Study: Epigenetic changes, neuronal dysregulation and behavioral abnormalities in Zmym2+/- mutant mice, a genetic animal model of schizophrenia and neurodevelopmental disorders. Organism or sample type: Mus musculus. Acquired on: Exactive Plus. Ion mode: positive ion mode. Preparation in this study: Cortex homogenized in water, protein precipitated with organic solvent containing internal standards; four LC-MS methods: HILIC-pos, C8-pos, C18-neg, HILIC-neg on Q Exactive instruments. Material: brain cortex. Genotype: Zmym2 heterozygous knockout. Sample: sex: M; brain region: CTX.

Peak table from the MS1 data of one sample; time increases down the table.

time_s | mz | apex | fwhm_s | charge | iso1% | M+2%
511 | 486.379 | 7.6e4 | 9 | - | - | -
511 | 929.512 | 5.4e5 | 4 | 1 | 59 | -
511 | 624.520 | 9.0e4 | 2 | - | - | -
511 | 922.491 | 8.5e4 | 1 | - | - | -
511 | 512.467 | 8.0e4 | 12 | - | - | -
511 | 413.363 | 7.1e4 | 4 | - | - | -
512 | 906.525 | 5.6e5 | 3 | - | - | -
512 | 749.616 | 2.6e5 | 4 | - | - | -
512 | 790.060 | 2.1e5 | 2 | - | - | -
512 | 786.528 | 1.3e5 | 2 | - | - | -
512 | 800.576 | 1.0e5 | 2 | - | - | -
512 | 318.327 | 7.6e4 | 3 | - | - | -
512 | 612.519 | 7.4e4 | 4 | - | - | -
512 | 928.506 | 2.1e5 | 3 | - | - | -
512 | 384.272 | 1.3e5 | 4 | - | - | -
512 | 705.590 | 6.9e5 | 3 | 1 | 46 | 10
512 | 827.511 | 2.7e5 | 3 | - | - | -
512 | 758.508 | 1.1e5 | 2 | - | - | -
512 | 236.065 | 1.0e5 | 3 | - | - | -
512 | 828.026 | 9.7e4 | 2 | - | - | -
512 | 876.517 | 9.0e4 | 1 | - | - | -
512 | 610.504 | 8.1e4 | 4 | - | - | -
512 | 329.005 | 7.1e4 | 7 | - | - | -
512 | 226.217 | 7.1e4 | 12 | - | - | -
512 | 790.564 | 2.4e5 | 2 | - | - | -
512 | 748.533 | 1.6e5 | 2 | 2 | 91 | -
513 | 896.539 | 5.4e5 | 5 | 1 | 63 | -
513 | 300.290 | 9.3e4 | 112 | - | - | -
513 | 791.543 | 6.3e5 | 3 | 2 | 105 | -
513 | 793.049 | 2.2e5 | 2 | - | - | -
513 | 940.562 | 2.0e5 | 2 | - | - | -
513 | 490.425 | 1.7e5 | 2 | - | - | -
513 | 746.575 | 5.7e5 | 5 | 1 | 61 | -
513 | 781.051 | 5.1e5 | 1 | - | - | -
513 | 422.761 | 4.7e5 | 6 | - | - | -
513 | 795.574 | 2.9e5 | 3 | - | - | -
513 | 332.316 | 1.2e5 | 3 | - | - | -
514 | 829.049 | 7.2e5 | 4 | - | - | -
514 | 762.600 | 3.0e5 | 3 | - | - | -
514 | 818.521 | 3.0e5 | 3 | - | - | -
514 | 524.580 | 1.3e5 | 17 | - | - | -
514 | 269.247 | 9.8e4 | 12 | - | - | -
514 | 817.557 | 7.2e5 | 4 | 2 | 140 | -
514 | 808.028 | 3.3e5 | 3 | - | - | -
514 | 304.284 | 1.8e5 | 14 | - | - | -
514 | 770.570 | 2.1e5 | 4 | - | - | -
514 | 746.513 | 4.6e5 | 5 | - | - | -
514 | 740.546 | 4.6e5 | 3 | - | - | -
514 | 826.042 | 2.8e5 | 4 | - | - | -
514 | 255.232 | 1.5e5 | 1 | - | - | -
515 | 804.517 | 3.9e5 | 4 | 2 | 123 | -
515 | 814.535 | 6.6e5 | 4 | 1 | 57 | -
515 | 623.502 | 5.6e5 | 4 | 1 | 56 | -
515 | 819.017 | 2.4e5 | 5 | - | - | -
515 | 723.513 | 1.7e5 | 1 | - | - | -
515 | 551.503 | 6.9e5 | 3 | 1 | 29 | -
515 | 423.263 | 2.1e5 | 5 | - | - | -
515 | 822.602 | 2.8e5 | 3 | - | - | -
515 | 540.462 | 1.7e5 | 3 | - | - | -
516 | 802.475 | 4.9e5 | 4 | 1 | 55 | -
516 | 809.491 | 4.1e5 | 5 | - | - | -
516 | 783.997 | 3.7e5 | 3 | - | - | -
516 | 797.529 | 2.2e5 | 3 | - | - | -
516 | 747.602 | 2.9e5 | 3 | - | - | -
516 | 890.656 | 2.4e5 | 2 | - | - | -
516 | 789.510 | 2.0e5 | 2 | - | - | -
516 | 285.242 | 1.2e5 | 3 | - | - | -
516 | 515.413 | 4.4e5 | 3 | - | - | -
516 | 738.504 | 3.9e5 | 2 | - | - | -
516 | 310.237 | 1.6e5 | 16 | - | - | -
517 | 796.524 | 4.4e5 | 3 | - | - | -
517 | 398.762 | 1.5e5 | 2 | - | - | -
517 | 865.528 | 5.8e5 | 2 | - | - | -
517 | 816.621 | 2.5e5 | 2 | - | - | -
517 | 822.526 | 5.7e5 | 3 | - | - | -
517 | 816.550 | 4.8e5 | 4 | 2 | 126 | -
517 | 792.515 | 4.1e5 | 3 | - | - | -
517 | 613.520 | 1.9e5 | 2 | - | - | -
518 | 782.061 | 6.4e5 | 3 | - | - | -
518 | 793.052 | 4.9e5 | 3 | - | - | -
518 | 358.367 | 1.2e5 | 2 | - | - | -
518 | 793.018 | 3.1e5 | 3 | 2 | 74 | -
518 | 691.547 | 2.8e5 | 2 | - | - | -
518 | 823.530 | 2.1e5 | 3 | - | - | -
519 | 368.425 | 1.8e5 | 9 | - | - | -
519 | 867.528 | 1.7e5 | 3 | - | - | -
519 | 821.527 | 7.1e5 | 5 | - | - | -
519 | 410.762 | 6.5e5 | 4 | 2 | 49 | -
519 | 795.061 | 6.3e5 | 3 | - | - | -
519 | 801.540 | 5.3e5 | 3 | 2 | 125 | -
519 | 873.543 | 4.6e5 | 5 | - | - | -
519 | 916.566 | 3.9e5 | 3 | - | - | -
519 | 722.511 | 4.1e5 | 5 | - | - | -
519 | 622.588 | 3.8e5 | 3 | 1 | 56 | -
519 | 690.542 | 3.6e5 | 2 | - | - | -
519 | 780.519 | 3.3e5 | 2 | - | - | -
519 | 891.534 | 3.1e5 | 3 | - | - | -
519 | 866.526 | 3.0e5 | 6 | - | - | -
519 | 795.017 | 1.7e5 | 3 | - | - | -
520 | 531.407 | 1.3e5 | 6 | - | - | -
520 | 836.538 | 2.1e5 | 4 | - | - | -
520 | 262.252 | 1.3e5 | 3 | - | - | -
520 | 784.482 | 3.0e5 | 3 | - | - | -
520 | 433.331 | 1.3e5 | 4 | - | - | -
521 | 817.556 | 2.3e5 | 4 | - | - | -
521 | 358.367 | 1.6e5 | 1 | - | - | -
521 | 848.539 | 1.4e5 | 4 | - | - | -
521 | 369.351 | 1.2e5 | 5 | - | - | -
521 | 602.490 | 4.9e5 | 4 | 1 | 52 | -
521 | 339.345 | 1.8e5 | 7 | - | - | -
521 | 533.442 | 1.3e5 | 3 | - | - | -
521 | 329.159 | 1.3e5 | 5 | - | - | -
521 | 769.555 | 6.7e5 | 5 | - | - | -
521 | 913.528 | 3.4e5 | 2 | - | - | -
521 | 837.545 | 2.1e5 | 2 | - | - | -
521 | 654.332 | 2.0e5 | 6 | - | - | -
521 | 572.488 | 1.8e5 | 4 | - | - | -
521 | 269.247 | 9.0e4 | 4 | - | - | -
522 | 830.060 | 4.0e5 | 3 | - | - | -
522 | 815.534 | 1.6e5 | 4 | - | - | -
522 | 515.413 | 1.3e5 | 2 | - | - | -
522 | 278.232 | 1.2e5 | 4 | - | - | -
522 | 355.320 | 9.9e4 | 3 | - | - | -
522 | 772.593 | 2.5e5 | 4 | 1 | 68 | -
522 | 796.524 | 1.9e5 | 5 | - | - | -
522 | 751.536 | 1.8e5 | 2 | - | - | -
522 | 858.591 | 1.4e5 | 2 | - | - | -
522 | 397.367 | 9.8e4 | 3 | - | - | -
522 | 940.547 | 5.4e5 | 3 | 1 | 43 | -
522 | 317.324 | 3.4e5 | 11 | - | - | -
522 | 853.525 | 2.4e5 | 4 | - | - | -
522 | 569.580 | 1.5e5 | 2 | - | - | -
522 | 402.357 | 1.1e5 | 3 | - | - | -
522 | 819.068 | 3.5e5 | 3 | 2 | 70 | -
522 | 777.548 | 3.0e5 | 4 | 1 | 72 | -
522 | 559.516 | 2.2e5 | 3 | - | - | -
522 | 820.028 | 2.0e5 | 3 | - | - | -
522 | 442.300 | 1.2e5 | 5 | - | - | -
523 | 771.514 | 7.0e5 | 3 | - | - | -
523 | 711.595 | 5.2e5 | 4 | - | - | -
523 | 870.540 | 4.5e5 | 3 | - | - | -
523 | 833.505 | 3.6e5 | 3 | - | - | -
523 | 865.527 | 2.9e5 | 5 | - | - | -
523 | 568.577 | 2.5e5 | 4 | - | - | -
523 | 649.518 | 1.9e5 | 3 | - | - | -
523 | 807.493 | 1.8e5 | 3 | - | - | -
523 | 704.521 | 1.6e5 | 3 | - | - | -
523 | 550.628 | 1.5e5 | 3 | - | - | -
523 | 817.018 | 1.4e5 | 3 | - | - | -
523 | 399.346 | 1.2e5 | 3 | - | - | -
523 | 595.588 | 1.2e5 | 2 | - | - | -
523 | 524.584 | 1.2e5 | 5 | - | - | -
523 | 327.289 | 9.4e4 | 2 | - | - | -
523 | 890.638 | 2.5e5 | 3 | 1 | 71 | -
523 | 896.472 | 1.4e5 | 2 | - | - | -
523 | 236.065 | 1.1e5 | 3 | - | - | -
523 | 514.483 | 1.1e5 | 2 | - | - | -
523 | 228.196 | 8.6e4 | 2 | - | - | -
523 | 246.206 | 8.4e4 | 3 | - | - | -
523 | 922.553 | 2.6e5 | 3 | - | - | -
523 | 364.256 | 2.1e5 | 9 | - | - | -
523 | 353.266 | 1.8e5 | 3 | - | - | -
523 | 310.237 | 1.7e5 | 2 | - | - | -
523 | 512.431 | 1.5e5 | 2 | - | - | -
523 | 451.360 | 1.1e5 | 3 | - | - | -
523 | 226.216 | 8.0e4 | 3 | - | - | -
523 | 834.503 | 5.6e5 | 3 | 1 | 53 | -
523 | 774.607 | 1.9e5 | 4 | - | - | -
523 | 712.599 | 1.7e5 | 3 | - | - | -
523 | 279.159 | 1.6e5 | 6 | - | - | -
523 | 255.232 | 1.5e5 | 3 | - | - | -
523 | 421.335 | 1.5e5 | 4 | - | - | -
523 | 919.480 | 1.4e5 | 3 | - | - | -
523 | 422.326 | 8.3e4 | 2 | - | - | -
524 | 237.075 | 3.5e5 | 5 | - | - | -
524 | 828.488 | 3.0e5 | 3 | - | - | -
524 | 871.543 | 2.6e5 | 2 | - | - | -
524 | 302.269 | 1.2e5 | 1 | - | - | -
524 | 256.263 | 1.2e5 | 2 | - | - | -
524 | 383.315 | 1.0e5 | 2 | - | - | -
524 | 818.566 | 3.6e5 | 4 | - | - | -
524 | 768.594 | 2.4e5 | 2 | - | - | -
524 | 792.594 | 1.9e5 | 3 | - | - | -
524 | 711.538 | 1.8e5 | 1 | - | - | -
524 | 341.305 | 1.7e5 | 3 | - | - | -
524 | 706.582 | 1.6e5 | 2 | - | - | -
524 | 238.067 | 1.5e5 | 6 | - | - | -
524 | 547.399 | 1.4e5 | 4 | - | - | -
524 | 626.497 | 1.4e5 | 2 | - | - | -
524 | 574.516 | 9.4e4 | 2 | - | - | -
524 | 399.250 | 8.2e4 | 1 | - | - | -
524 | 552.535 | 3.2e5 | 2 | - | - | -
524 | 796.584 | 2.0e5 | 2 | 1 | 48 | -
524 | 449.154 | 1.8e5 | 4 | - | - | -
525 | 904.584 | 2.6e5 | 2 | - | - | -
525 | 534.523 | 1.3e5 | 2 | - | - | -
525 | 862.533 | 6.8e5 | 2 | 1 | 59 | -
525 | 781.053 | 4.3e5 | 2 | - | - | -
525 | 915.542 | 3.1e5 | 1 | - | - | -
525 | 789.525 | 2.5e5 | 1 | - | - | -
